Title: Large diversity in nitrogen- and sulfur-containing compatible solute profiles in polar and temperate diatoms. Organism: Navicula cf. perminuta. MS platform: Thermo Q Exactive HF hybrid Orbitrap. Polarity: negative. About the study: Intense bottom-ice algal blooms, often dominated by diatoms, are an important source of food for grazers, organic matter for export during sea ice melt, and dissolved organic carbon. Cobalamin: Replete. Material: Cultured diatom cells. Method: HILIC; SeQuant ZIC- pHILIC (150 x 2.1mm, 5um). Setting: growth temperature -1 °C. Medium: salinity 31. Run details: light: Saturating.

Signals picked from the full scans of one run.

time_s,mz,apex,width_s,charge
5,61.987,5.1e7,4,-
5,80.964,1.4e7,3,-
5,85.998,9.8e6,3,-
5,145.051,8.9e6,3,-
5,131.035,6.3e6,3,-
5,82.029,5.1e6,3,-
5,96.959,4.5e6,4,-
5,108.019,4.1e6,3,-
5,86.024,3.3e6,3,-
5,75.008,1.8e6,3,-
5,72.992,1.7e6,3,-
5,88.987,1.3e6,3,-
5,99.925,1.1e6,3,-
5,173.083,1.1e6,3,-
5,71.013,1.1e6,3,-
5,115.003,9.2e5,3,-
5,72.008,9.0e5,3,-
5,88.003,8.1e5,6,-
6,83.024,2.8e7,3,-
6,122.035,9.2e6,4,-
6,98.024,4.5e6,3,-
6,69.008,4.3e6,3,-
6,74.024,3.1e6,3,-
6,96.008,3.1e6,3,-
6,117.019,2.4e6,4,-
6,161.046,2.4e6,3,-
6,110.024,1.5e6,3,-
6,114.019,1.5e6,3,-
6,100.003,1.4e6,3,-
6,154.061,1.2e6,4,-
6,63.961,1.1e6,5,-
6,121.027,1.1e6,4,-
6,112.003,1.0e6,3,-
6,141.020,1.0e6,3,-
7,85.028,7.4e5,6,-
8,88.039,8.7e6,4,-
8,116.927,8.0e6,44,-
9,114.935,8.6e5,40,-
10,60.008,4.3e6,9,1
10,283.264,1.4e6,161,-
